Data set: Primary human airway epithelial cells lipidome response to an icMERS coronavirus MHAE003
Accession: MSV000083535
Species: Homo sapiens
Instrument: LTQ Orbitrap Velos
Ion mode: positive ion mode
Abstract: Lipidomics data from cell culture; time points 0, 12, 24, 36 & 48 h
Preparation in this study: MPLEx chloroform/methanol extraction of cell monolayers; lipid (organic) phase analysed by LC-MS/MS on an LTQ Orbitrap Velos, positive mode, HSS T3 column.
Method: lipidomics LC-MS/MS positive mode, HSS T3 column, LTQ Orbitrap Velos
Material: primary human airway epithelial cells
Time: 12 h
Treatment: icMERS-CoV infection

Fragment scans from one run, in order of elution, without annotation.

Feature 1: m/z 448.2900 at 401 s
m=283.2620;h=10000
m=385.3572;h=2343
m=402.6932;h=1224
m=403.3342;h=5557
m=416.4649;h=460
m=430.5040;h=1218
m=431.4271;h=865

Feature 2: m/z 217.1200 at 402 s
m=95.0457;h=459
m=143.1869;h=446
m=149.1170;h=10000
m=157.1661;h=715
m=158.1150;h=1162
m=176.1182;h=1459
m=200.0792;h=498

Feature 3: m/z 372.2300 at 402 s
m=270.2431;h=504
m=288.2626;h=9893
m=289.2659;h=771
m=309.3151;h=2693
m=326.3753;h=1174
m=327.2825;h=10000
m=328.1322;h=461
m=354.2980;h=5137
m=355.2971;h=4800

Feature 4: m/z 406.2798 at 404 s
m=99.1030;h=414
m=123.1142;h=485
m=125.1398;h=443
m=276.2720;h=651
m=304.2637;h=10000
m=322.3827;h=598
m=343.3832;h=1483
m=360.3490;h=2268
m=361.2875;h=3860
m=374.2848;h=455
m=388.3616;h=2883
m=389.3022;h=1898

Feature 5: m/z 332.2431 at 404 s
m=113.1354;h=1580
m=125.1142;h=1530
m=153.1883;h=439
m=169.1765;h=897
m=194.2208;h=402
m=197.2369;h=440
m=211.1429;h=5366
m=237.2421;h=1174
m=239.1208;h=695
m=251.2974;h=2043
m=255.2943;h=782
m=268.2581;h=581
m=269.2536;h=10000
m=286.6984;h=1860
m=287.3133;h=5269
m=290.3296;h=1127
m=304.2939;h=414
m=314.3207;h=7661
m=315.2533;h=6616
m=322.9705;h=598

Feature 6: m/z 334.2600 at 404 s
m=250.1188;h=3642
m=259.1194;h=414
m=260.1215;h=1229
m=278.1328;h=594
m=316.1847;h=10000

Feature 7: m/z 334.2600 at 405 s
m=99.0837;h=692
m=111.0496;h=648
m=113.1347;h=997
m=123.1439;h=533
m=127.0407;h=572
m=153.1978;h=756
m=171.1768;h=754
m=181.1837;h=428
m=195.0341;h=426
m=215.2652;h=635
m=248.9510;h=401
m=250.2354;h=4873
m=251.0826;h=936
m=260.3050;h=448
m=271.2949;h=3196
m=275.2639;h=445
m=289.3353;h=2360
m=299.2771;h=677
m=302.2901;h=861
m=316.3395;h=10000
m=317.3108;h=2625

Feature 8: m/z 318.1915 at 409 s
m=127.1452;h=912
m=169.2044;h=1113
m=171.1721;h=10000
m=235.1749;h=652
m=241.2507;h=428
m=255.2716;h=1983
m=272.3151;h=628
m=283.1504;h=577
m=286.3388;h=569
m=300.3074;h=3140
m=301.2297;h=4418
m=302.1408;h=558

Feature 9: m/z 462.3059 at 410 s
m=99.0865;h=750
m=127.1184;h=548
m=139.1547;h=787
m=153.1564;h=714
m=157.1841;h=978
m=209.2020;h=495
m=211.1676;h=585
m=257.2909;h=485
m=287.2808;h=498
m=332.3088;h=990
m=341.3660;h=490
m=350.3811;h=475
m=365.3911;h=7363
m=374.4034;h=503
m=381.2674;h=1398
m=383.4252;h=1914
m=385.3916;h=1588
m=388.4637;h=714
m=399.2885;h=9976
m=402.4569;h=816
m=417.2433;h=6143
m=421.9303;h=1049
m=427.5227;h=1688
m=430.4196;h=1244
m=444.3412;h=5874
m=445.2853;h=10000
m=446.2737;h=812
m=454.1591;h=536

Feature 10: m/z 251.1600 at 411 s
m=113.1289;h=518
m=123.1324;h=4043
m=154.1625;h=767
m=175.1917;h=906
m=179.2197;h=480
m=191.1785;h=1804
m=193.1592;h=1083
m=195.2177;h=629
m=233.2612;h=10000
m=234.1246;h=1021

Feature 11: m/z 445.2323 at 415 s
m=197.1344;h=424
m=255.2461;h=931
m=269.2967;h=508
m=295.3634;h=1166
m=327.3697;h=417
m=339.3172;h=1053
m=341.2917;h=640
m=357.4012;h=1044
m=371.4332;h=528
m=377.4570;h=1255
m=381.4036;h=2009
m=382.4060;h=1923
m=383.4485;h=423
m=385.4077;h=1169
m=399.3645;h=1396
m=400.4137;h=1819
m=412.8459;h=773
m=413.4799;h=1898
m=415.3954;h=824
m=426.4595;h=823
m=427.4503;h=3867
m=428.4475;h=936
m=429.2910;h=10000

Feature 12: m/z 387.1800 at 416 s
m=97.0622;h=668
m=109.1275;h=520
m=119.1039;h=1102
m=127.1139;h=3311
m=137.1518;h=679
m=145.0685;h=840
m=233.1890;h=1243
m=245.2192;h=807
m=263.2224;h=3711
m=265.2287;h=2141
m=281.2181;h=10000
m=281.9574;h=860
m=341.3412;h=812
m=342.3168;h=401
m=369.3488;h=1846
m=370.3098;h=504

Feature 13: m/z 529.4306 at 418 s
m=286.3447;h=10000
m=286.9995;h=800
m=302.3615;h=7178
m=453.5121;h=7559
m=454.1700;h=413
m=497.4845;h=910
m=511.4407;h=1425
m=512.2773;h=583

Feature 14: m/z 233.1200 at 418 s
m=111.0441;h=482
m=149.0597;h=569
m=159.0805;h=542
m=173.0960;h=359
m=187.0749;h=218
m=187.1116;h=1351
m=191.1066;h=207
m=205.0857;h=249
m=205.1222;h=424
m=215.1065;h=5088
m=215.1448;h=215
m=233.1172;h=10000

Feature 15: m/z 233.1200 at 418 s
m=111.0857;h=1825
m=135.1284;h=541
m=149.1694;h=775
m=163.2045;h=424
m=173.1995;h=1041
m=175.1693;h=914
m=177.1575;h=793
m=187.1639;h=1702
m=189.1864;h=1129
m=191.1689;h=1141
m=205.1834;h=2554
m=215.1786;h=10000
m=216.2069;h=667

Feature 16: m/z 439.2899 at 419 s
m=165.0883;h=1148
m=234.1236;h=666
m=235.1078;h=416
m=275.1755;h=1630
m=291.1941;h=3933
m=292.1658;h=508
m=308.1968;h=562
m=318.1813;h=10000
m=327.0781;h=523
m=394.0853;h=657
m=394.2334;h=2086

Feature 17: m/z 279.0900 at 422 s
m=141.1585;h=525
m=193.1507;h=1162
m=201.1764;h=645
m=203.2375;h=454
m=205.2190;h=3774
m=219.2195;h=1036
m=235.2534;h=433
m=237.2910;h=786
m=243.2713;h=951
m=247.2625;h=575
m=251.2216;h=491
m=261.3059;h=10000

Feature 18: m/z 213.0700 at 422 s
m=167.1301;h=5020
m=185.1131;h=10000
m=185.8774;h=1353
m=195.2414;h=3928

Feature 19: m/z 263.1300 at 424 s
m=113.0862;h=1614
m=123.1087;h=665
m=132.0825;h=756
m=141.0241;h=763
m=149.1417;h=9214
m=175.1635;h=482
m=177.1566;h=1376
m=189.1855;h=5254
m=201.1835;h=1218
m=203.1485;h=858
m=205.2170;h=682
m=217.1659;h=2458
m=221.2106;h=763
m=227.2026;h=548
m=235.2295;h=6909
m=245.2356;h=10000

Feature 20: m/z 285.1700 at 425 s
m=99.1124;h=474
m=111.0635;h=451
m=123.0508;h=674
m=167.2001;h=1720
m=187.2425;h=475
m=211.2677;h=571
m=229.2600;h=647
m=243.2878;h=1064
m=257.1593;h=787
m=267.2568;h=10000
m=268.2145;h=2487

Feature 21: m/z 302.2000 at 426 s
m=97.0648;h=2467
m=112.1209;h=1034
m=113.0598;h=2860
m=140.1439;h=2218
m=149.0597;h=1683
m=165.1341;h=1499
m=172.0921;h=1157
m=235.2969;h=1214
m=242.0910;h=1943
m=263.9640;h=1274
m=266.1813;h=3353
m=270.0784;h=7520
m=270.1328;h=1772
m=271.0864;h=1698
m=275.1746;h=10000
m=297.2564;h=1057

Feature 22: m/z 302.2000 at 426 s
m=129.1148;h=496
m=168.0872;h=584
m=188.8402;h=473
m=213.1366;h=415
m=216.2709;h=446
m=230.2920;h=1075
m=244.2527;h=1031
m=245.1886;h=1615
m=255.3009;h=407
m=256.2797;h=1038
m=257.3128;h=5156
m=258.2908;h=1635
m=266.3025;h=1230
m=267.3090;h=2487
m=270.2373;h=3362
m=284.2709;h=10000
m=285.2899;h=8442
m=287.0721;h=1132

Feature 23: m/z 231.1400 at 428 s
m=109.1112;h=4138
m=135.0140;h=2886
m=138.0038;h=1548
m=139.0942;h=659
m=149.0585;h=3882
m=161.1974;h=1581
m=171.2067;h=596
m=173.1951;h=3655
m=175.0955;h=7837
m=185.1239;h=1337
m=189.1558;h=7480
m=189.9212;h=604
m=199.1977;h=536
m=203.1865;h=10000
m=213.1570;h=6250
m=214.2521;h=1188

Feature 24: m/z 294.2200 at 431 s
m=124.0807;h=756
m=141.1800;h=410
m=149.1760;h=490
m=164.2027;h=3489
m=165.1922;h=469
m=180.2233;h=2351
m=182.1709;h=3967
m=183.1785;h=428
m=192.2155;h=1211
m=194.2292;h=1322
m=206.2578;h=423
m=216.2148;h=614
m=218.0933;h=489
m=219.2775;h=671
m=220.2205;h=1141
m=221.1638;h=988
m=234.2980;h=1087
m=235.1149;h=568
m=248.3003;h=2156
m=251.2059;h=688
m=276.2776;h=10000
m=277.3130;h=3838

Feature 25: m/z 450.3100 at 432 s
m=123.1627;h=963
m=339.2050;h=1416
m=369.3604;h=10000
m=387.4229;h=3252
m=390.2218;h=403
m=405.4259;h=2313
m=418.4521;h=794
m=431.6877;h=599
m=432.5185;h=4790
m=433.5061;h=3594

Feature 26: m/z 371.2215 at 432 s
m=326.2954;h=10000
m=327.0390;h=1005
m=354.3452;h=1437

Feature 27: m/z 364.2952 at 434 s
m=121.1015;h=1788
m=145.8143;h=1859
m=149.8842;h=1563
m=157.0488;h=6093
m=203.0909;h=3071
m=213.0751;h=4734
m=221.1517;h=1893
m=263.1054;h=1497
m=277.1908;h=8247
m=280.0605;h=2357
m=280.1665;h=4201
m=281.0440;h=2376
m=293.2019;h=3088
m=318.1817;h=8082
m=319.2013;h=10000
m=336.1928;h=3662
m=341.3834;h=1731
m=346.2143;h=2865

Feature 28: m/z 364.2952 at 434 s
m=88.1173;h=6987
m=318.2104;h=986
m=319.2181;h=10000
m=346.3947;h=1097
m=347.3758;h=438
m=364.2924;h=1012

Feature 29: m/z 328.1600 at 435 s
m=179.0957;h=1868
m=197.2469;h=471
m=222.2794;h=436
m=245.1731;h=4350
m=252.2095;h=685
m=254.2238;h=1689
m=256.2115;h=2101
m=270.2875;h=675
m=272.2199;h=968
m=278.3431;h=786
m=283.2640;h=10000
m=284.2261;h=965
m=293.3503;h=705
m=296.3353;h=903
m=311.3738;h=4286

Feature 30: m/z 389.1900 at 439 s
m=105.0813;h=8392
m=106.0821;h=5313
m=107.1224;h=1519
m=119.0692;h=737
m=127.0145;h=2040
m=128.0588;h=949
m=234.1181;h=617
m=247.1069;h=553
m=264.1977;h=1261
m=265.1792;h=1770
m=266.2621;h=1088
m=267.2758;h=1172
m=271.2279;h=1339
m=281.2009;h=1165
m=282.1951;h=3474
m=283.2096;h=6136
m=325.2935;h=998
m=326.2818;h=2432
m=329.2842;h=837
m=330.2537;h=601
m=331.3678;h=632
m=333.3067;h=10000
m=343.3331;h=1712
m=344.2931;h=2068
m=357.2595;h=1032
m=370.4194;h=708
m=371.3309;h=6792
m=372.3481;h=1750
